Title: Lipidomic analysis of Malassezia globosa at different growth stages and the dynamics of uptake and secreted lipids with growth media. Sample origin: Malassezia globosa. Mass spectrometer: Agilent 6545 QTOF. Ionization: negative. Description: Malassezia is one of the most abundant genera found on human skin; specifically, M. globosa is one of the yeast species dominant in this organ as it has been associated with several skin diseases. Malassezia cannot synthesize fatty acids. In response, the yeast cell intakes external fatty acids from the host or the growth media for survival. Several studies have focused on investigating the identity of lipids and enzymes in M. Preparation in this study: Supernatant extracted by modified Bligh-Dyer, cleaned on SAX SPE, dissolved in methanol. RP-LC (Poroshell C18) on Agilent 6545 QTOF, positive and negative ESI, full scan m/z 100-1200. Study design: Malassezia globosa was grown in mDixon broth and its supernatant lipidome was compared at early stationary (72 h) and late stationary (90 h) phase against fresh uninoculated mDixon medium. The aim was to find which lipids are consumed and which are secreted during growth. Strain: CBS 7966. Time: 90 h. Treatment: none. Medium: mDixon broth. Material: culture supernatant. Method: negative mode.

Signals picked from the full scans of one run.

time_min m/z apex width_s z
25.14 161.006 1.2e3 5 -
25.16 147.064 1.0e3 5 -
25.18 308.042 1.1e3 3 -
25.19 170.833 1.1e3 2 -
25.24 161.063 1.5e3 2 -
25.25 131.052 1.0e3 5 -
25.26 187.004 1.9e3 3 -
25.29 202.002 9.7e2 9 -
25.29 132.994 9.6e2 4 -
25.30 176.005 1.1e3 5 -
25.30 200.059 1.3e3 7 -
25.30 304.107 9.8e2 5 -
25.32 170.833 1.1e3 2 -
25.33 218.993 9.4e2 2 -
25.37 415.320 1.0e3 10 -
25.38 982.989 1.9e3 4 -
25.38 261.003 9.2e2 4 -
25.39 102.957 1.4e3 4 -
25.39 216.055 1.4e3 2 -
25.41 415.312 1.4e3 8 -
25.42 255.234 1.1e3 3 -
25.43 128.002 1.5e3 9 -
25.45 169.833 9.6e2 4 -
25.45 225.026 1.2e3 6 -
25.46 292.055 1.0e3 5 -
25.49 241.058 1.1e3 6 -
25.51 232.013 9.3e2 5 -
25.53 200.060 1.4e3 2 -
25.55 157.015 1.1e3 7 -
25.56 381.230 9.3e2 3 -
25.58 102.061 1.3e3 3 -
25.58 129.003 1.3e3 4 -
25.58 275.057 1.2e3 6 -
25.59 955.971 1.6e3 58 -
25.59 446.321 1.0e3 2 -
25.59 190.019 1.0e3 3 -
25.61 203.000 1.1e3 10 -
25.62 203.002 1.1e3 4 -
25.65 224.028 1.4e3 2 -
25.65 472.318 1.2e3 3 -
25.66 113.002 1.4e3 7 -
25.66 187.004 1.3e3 2 -
25.67 206.056 1.3e3 4 -
25.67 186.007 1.2e3 5 -
25.69 233.009 1.3e3 2 -
25.70 102.005 9.7e2 4 -
25.70 232.012 9.2e2 6 -
25.70 180.973 1.3e3 9 -
25.71 415.316 1.3e3 15 -
25.71 216.054 1.2e3 4 -
25.74 119.052 1.1e3 2 -
25.74 305.104 1.1e3 3 -
25.77 116.928 9.7e2 3 -
25.78 272.984 1.4e3 7 -
25.79 415.312 1.2e3 5 -
25.80 316.948 1.8e3 8 -
25.82 274.060 1.1e3 5 -
25.82 220.052 1.0e3 7 -
25.83 241.057 9.9e2 3 -
25.85 128.999 1.5e3 20 -
25.86 146.013 1.0e3 4 -
25.86 202.002 9.6e2 4 -
25.86 149.009 1.6e3 18 -
25.87 190.003 9.5e2 1 -
25.88 217.054 1.3e3 11 -
25.88 520.909 1.2e3 3 -
25.88 1036.996 1.1e3 9 -
25.89 337.206 1.3e3 2 -
25.89 358.984 1.1e3 3 -
25.90 459.314 1.0e3 8 -
25.90 357.987 9.7e2 11 -
25.90 203.002 1.0e3 7 -
25.90 129.021 1.0e3 3 -
25.91 136.892 1.2e3 2 -
25.91 104.001 1.4e3 2 -
25.92 415.309 1.6e3 8 -
25.93 136.863 1.1e3 4 -
25.94 315.077 1.1e3 4 -
25.94 143.901 9.5e2 4 -
25.94 112.007 1.0e3 3 -
25.95 128.001 1.2e3 7 -
25.96 116.928 1.2e3 4 -
25.97 509.318 1.9e3 19 -
25.98 309.175 9.4e2 4 -
26.00 113.002 1.3e3 7 -
26.01 216.053 1.1e3 3 -
26.01 206.055 9.8e2 2 -
26.06 271.988 9.3e2 3 -
26.06 444.354 9.3e2 10 -
26.07 304.108 9.4e2 7 -
26.07 129.003 9.6e2 5 -
26.08 275.057 9.6e2 3 -
26.08 415.310 1.4e3 6 -
26.10 225.026 1.3e3 2 -
26.11 240.061 1.5e3 21 -
26.11 416.323 9.9e2 6 -
26.13 161.005 9.6e2 5 -
26.14 161.062 1.2e3 3 -
26.17 292.055 9.3e2 6 -
26.20 399.312 1.1e3 2 -
26.20 446.320 1.1e3 16 -
26.20 112.007 1.0e3 8 -
26.21 415.308 9.5e2 2 -
26.21 415.320 1.3e3 5 -
26.21 241.057 1.0e3 4 -
26.22 147.009 9.6e2 5 -
26.23 567.381 1.0e3 18 -
26.27 247.062 1.1e3 2 -
26.28 384.935 1.8e3 3 -
26.28 510.320 1.0e3 6 -
26.29 165.001 1.1e3 8 -
26.30 371.067 1.1e3 6 -
26.30 129.001 1.5e3 4 -
26.31 132.868 2.0e3 19 -
26.32 129.976 9.6e2 3 -
26.39 177.002 1.4e3 5 -
26.39 114.005 1.1e3 4 -
26.40 154.974 1.4e3 1 -
26.40 112.007 1.1e3 14 -
26.41 217.055 1.1e3 5 -
26.41 167.836 9.5e2 6 -
26.42 113.003 1.2e3 22 -
26.43 242.177 1.1e3 3 -
26.44 129.976 1.1e3 4 -
26.45 1176.781 1.1e3 3 -
26.46 129.001 1.5e3 6 -
26.46 163.004 1.2e3 2 -
26.47 265.052 1.6e3 2 -
26.50 730.621 1.4e3 29 -
26.50 305.049 1.1e3 2 -
26.51 157.014 9.8e2 7 -
26.52 175.003 9.8e2 3 -
26.52 190.019 9.6e2 7 -
26.52 128.998 1.9e3 17 -
26.55 119.052 1.2e3 2 -
26.55 429.269 1.2e3 13 -
26.57 510.318 9.6e2 3 -
26.58 113.001 1.1e3 8 -
26.60 169.834 1.3e3 5 -
26.60 264.057 1.0e3 4 -
26.61 136.862 1.0e3 2 -
26.62 113.004 1.1e3 9 -
26.64 1175.779 1.4e3 2 -
26.64 166.042 1.1e3 5 -
26.64 747.617 1.1e3 4 -
26.67 104.021 1.4e3 9 -
26.68 128.002 9.7e2 4 -
26.68 284.268 9.4e2 4 -
26.71 203.000 1.2e3 2 -
26.72 762.603 1.3e3 13 -
26.72 170.833 1.1e3 3 -
26.72 264.056 9.2e2 9 -
26.73 113.001 1.0e3 4 -
26.73 701.585 1.0e3 7 -
26.75 112.007 1.1e3 3 -
26.76 471.382 2.3e3 18 -
26.76 186.007 1.0e3 3 -
26.77 452.923 1.4e3 3 -
26.77 489.307 1.1e3 4 -
26.78 443.351 2.3e3 12 -
26.78 415.308 2.0e3 5 -
26.78 454.292 1.2e3 13 -
26.79 761.601 1.5e3 28 -
26.79 444.322 1.2e3 11 -
26.79 171.831 1.1e3 4 -
26.80 416.324 1.7e3 20 -
26.81 415.322 2.2e3 4 -
26.81 501.363 1.7e3 8 -
26.81 169.834 1.4e3 9 -
26.81 418.325 1.2e3 10 -
26.82 500.365 1.4e3 4 -
26.82 172.830 1.2e3 6 -
26.82 413.309 1.2e3 9 -
26.82 180.973 1.8e3 4 -
26.82 461.329 1.5e3 8 -
26.82 460.333 1.1e3 9 -
26.82 517.326 9.5e2 2 -
26.83 1175.781 1.0e3 9 -
26.83 489.317 2.0e3 4 -
26.83 657.394 1.3e3 5 -
26.84 414.311 1.1e3 18 -
26.84 488.367 1.1e3 3 -
26.84 399.312 1.0e3 10 -
26.84 201.055 9.9e2 2 -
26.84 458.318 2.6e3 4 -
26.86 415.314 2.3e3 20 -
26.86 471.334 1.3e3 5 -
26.86 265.149 1.2e3 4 -
26.87 187.003 1.4e3 6 -
26.87 559.313 1.1e3 3 -
26.87 381.233 1.1e3 20 -
26.88 139.007 1.9e3 7 -
26.89 756.628 1.8e3 14 -
26.89 447.314 2.3e3 17 -
26.90 474.315 2.0e3 15 -
26.90 501.307 1.2e3 15 -
26.91 326.188 1.3e3 6 -
26.91 472.316 1.8e3 12 -
26.92 134.894 1.8e3 7 -
26.92 488.358 9.5e2 4 -
26.93 415.308 2.4e3 5 -
26.93 558.326 1.0e3 4 -
26.93 558.317 1.1e3 4 -
26.94 136.891 9.7e2 4 -
26.95 337.207 1.4e3 13 -
26.95 163.003 1.3e3 10 -
26.95 203.015 9.5e2 4 -
26.96 175.873 1.0e3 7 -
26.96 825.630 1.9e3 11 -
26.96 118.996 1.4e3 4 -
26.96 769.622 1.3e3 15 -
26.97 161.004 9.9e2 7 -
26.97 824.632 1.1e3 12 -
26.98 826.631 1.2e3 11 -
26.98 415.313 1.6e3 2 -
26.99 754.628 1.1e3 7 -
26.99 149.008 9.2e2 5 -
26.99 218.928 1.8e3 23 -
27.01 311.170 2.4e3 17 -
27.01 186.956 1.2e3 8 -
27.01 102.005 1.1e3 5 -
27.01 593.132 1.1e3 7 -
27.01 446.319 1.4e3 5 -
27.02 415.322 2.4e3 12 -
27.02 428.307 1.2e3 18 -
27.04 533.314 1.2e3 9 -
27.04 143.901 2.5e3 15 -
27.05 142.925 1.4e3 12 -
27.05 246.065 1.3e3 12 -
27.05 557.370 1.5e3 15 -
27.05 248.024 9.9e2 4 -
27.06 529.323 1.3e3 8 -
27.06 190.019 9.7e2 5 -
27.07 429.304 2.6e3 18 -
27.07 460.334 1.2e3 3 -
27.09 335.013 1.2e3 9 -
27.09 513.329 1.6e3 16 -
27.09 443.320 1.3e3 10 -
27.09 556.372 1.0e3 12 -
27.10 247.061 1.3e3 11 -
27.10 518.320 1.0e3 6 -
27.10 162.893 9.9e2 10 -
27.11 501.321 1.2e3 3 -
27.11 179.035 9.9e2 8 -
27.11 477.324 9.7e2 3 -
27.11 517.321 1.9e3 19 -
27.11 532.321 1.5e3 21 -
27.11 112.007 1.4e3 2 -
27.11 191.016 1.2e3 15 -
27.11 116.920 1.1e3 8 -
27.12 176.005 1.2e3 3 -
27.12 533.321 1.1e3 8 1
27.13 158.975 1.3e3 13 -
27.13 503.322 1.3e3 9 -
27.13 502.324 1.1e3 13 -
27.14 505.318 2.1e3 17 -
27.14 491.321 1.2e3 16 -
27.15 504.322 1.4e3 11 -
27.16 530.321 1.9e3 18 -
27.16 223.029 1.6e3 7 -
27.16 501.307 1.1e3 6 -
27.16 147.064 1.1e3 12 -
27.17 186.956 9.8e2 2 -
27.17 475.308 1.5e3 4 1
27.17 129.002 1.0e3 6 -
27.18 558.331 1.1e3 15 -
27.21 116.025 1.0e3 6 -
27.22 463.317 9.9e2 2 -
27.23 219.030 1.5e3 4 -
27.23 173.010 1.1e3 2 -
27.24 165.041 1.5e3 1 -
27.25 174.025 1.2e3 2 -
27.26 247.023 1.1e3 6 -
27.26 490.324 1.0e3 7 -
27.26 313.079 9.5e2 12 -
27.27 174.007 2.3e3 22 -
27.27 193.012 1.8e3 8 -
27.27 232.013 1.6e3 14 -
27.28 150.004 1.1e3 5 -
27.29 191.017 1.7e3 10 -
27.29 186.007 1.7e3 15 -
27.31 249.021 1.7e3 19 -
27.32 151.000 1.4e3 11 -
27.32 192.015 2.0e3 6 -
27.32 462.313 1.0e3 4 -
27.33 177.001 1.3e3 6 -
27.33 235.024 9.3e2 10 -
27.34 187.004 1.9e3 13 -
27.34 146.013 1.7e3 4 -
27.34 207.010 1.6e3 8 -
27.34 202.019 2.5e3 31 -
27.34 161.004 2.4e3 29 -
27.34 206.014 1.7e3 11 -
27.34 201.023 1.4e3 4 -
27.35 157.015 2.3e3 29 -
27.35 107.013 1.1e3 10 -
27.36 175.022 1.9e3 14 -
27.37 233.009 2.2e3 11 -
27.37 114.936 2.0e3 12 -
27.37 147.009 1.7e3 20 -
27.37 231.013 1.3e3 4 -
27.38 160.008 2.1e3 3 -
27.40 113.003 1.6e3 5 -
27.40 129.003 9.3e2 3 -
27.42 109.008 9.9e2 4 -
27.44 146.907 9.5e2 1 -
27.45 176.020 2.4e3 12 -
27.45 220.027 2.3e3 6 -
27.46 248.024 1.8e3 5 -
27.47 246.027 1.1e3 6 -
27.48 219.030 1.6e3 14 -
27.49 150.003 1.3e3 2 -
27.50 116.933 9.7e2 17 -
27.52 148.008 2.5e3 17 -
27.52 218.032 1.0e3 13 -
27.52 222.024 1.8e3 5 -
27.52 107.013 1.0e3 8 -
27.53 129.021 1.4e3 9 -
27.53 250.020 1.3e3 5 -
27.54 236.022 1.0e3 8 -
27.55 223.029 1.3e3 6 -
27.55 115.020 9.4e2 4 -
27.55 255.233 9.4e2 5 -
27.57 102.006 1.0e3 3 -
27.58 156.013 1.0e3 7 -
27.62 214.833 9.5e2 5 -
27.63 223.024 1.6e3 9 -
27.63 284.269 1.1e3 6 -
27.65 151.000 1.0e3 19 -
27.67 247.025 1.0e3 11 -
27.71 218.033 9.3e2 4 -
27.71 155.875 1.1e3 4 -
27.72 223.021 1.6e3 16 -
27.73 109.009 1.0e3 3 -
27.78 193.012 1.1e3 3 -
27.78 190.019 9.6e2 5 -
27.82 181.010 9.7e2 13 -
27.83 218.032 1.1e3 5 -
27.86 955.971 1.5e3 14 -
27.87 119.026 1.5e3 2 -
27.89 160.008 1.7e3 3 -
27.89 180.012 9.9e2 3 -
27.91 219.030 1.4e3 3 -
27.91 157.013 1.0e3 3 -
27.92 223.022 1.4e3 15 -
27.94 157.872 9.9e2 24 -
27.95 157.015 1.2e3 3 -
27.98 223.798 2.6e3 35 -
27.98 189.836 1.1e3 2 -
28.00 182.921 1.1e3 3 -
28.00 202.019 1.1e3 9 -
28.03 116.026 1.4e3 3 -
28.03 130.996 1.2e3 4 -
28.04 151.021 1.2e3 2 -
28.08 114.936 1.6e3 1 -
28.10 207.010 1.1e3 3 -
28.10 134.877 1.0e3 10 -
28.10 284.269 9.6e2 5 -
28.11 138.860 1.0e3 8 -
28.12 223.020 1.1e3 7 -
28.15 180.923 1.3e3 2 -
28.21 134.877 1.1e3 8 -
28.21 132.880 9.8e2 7 -
28.21 206.013 9.4e2 6 -
28.25 127.898 1.2e3 4 -
28.31 180.012 1.2e3 2 -
28.31 969.007 1.0e3 4 -
28.32 182.988 1.9e3 13 -
28.34 224.018 1.1e3 5 -
28.35 107.025 1.3e3 4 -
28.36 222.023 2.0e3 3 -
28.39 197.024 1.1e3 16 -
28.39 180.924 9.2e2 3 -
28.41 132.880 9.4e2 3 -
28.43 207.010 1.2e3 3 -
28.44 264.966 1.0e3 2 -
28.47 163.908 1.1e3 3 -
28.48 171.831 1.8e3 30 -
28.49 199.019 1.1e3 5 -
28.52 154.015 1.7e3 21 -
28.54 225.796 1.3e3 2 -
28.58 138.860 1.2e3 5 -
28.62 157.007 1.2e3 3 -
28.62 134.877 1.1e3 18 -
28.63 155.874 1.5e3 7 -
28.63 174.828 1.1e3 3 -
28.66 181.010 1.3e3 7 -
28.66 106.041 9.4e2 4 -
28.67 155.011 2.2e3 21 -
28.67 146.962 1.1e3 6 -
28.67 111.004 1.6e3 7 -
28.70 149.004 1.3e3 2 -
28.70 110.007 1.0e3 5 -
28.71 108.012 1.2e3 2 -
28.71 151.021 1.0e3 13 -
28.72 109.009 1.5e3 2 -
28.73 225.016 1.2e3 4 -
28.73 109.041 1.4e3 2 -
28.76 175.023 9.9e2 3 -
28.81 182.921 1.1e3 3 -
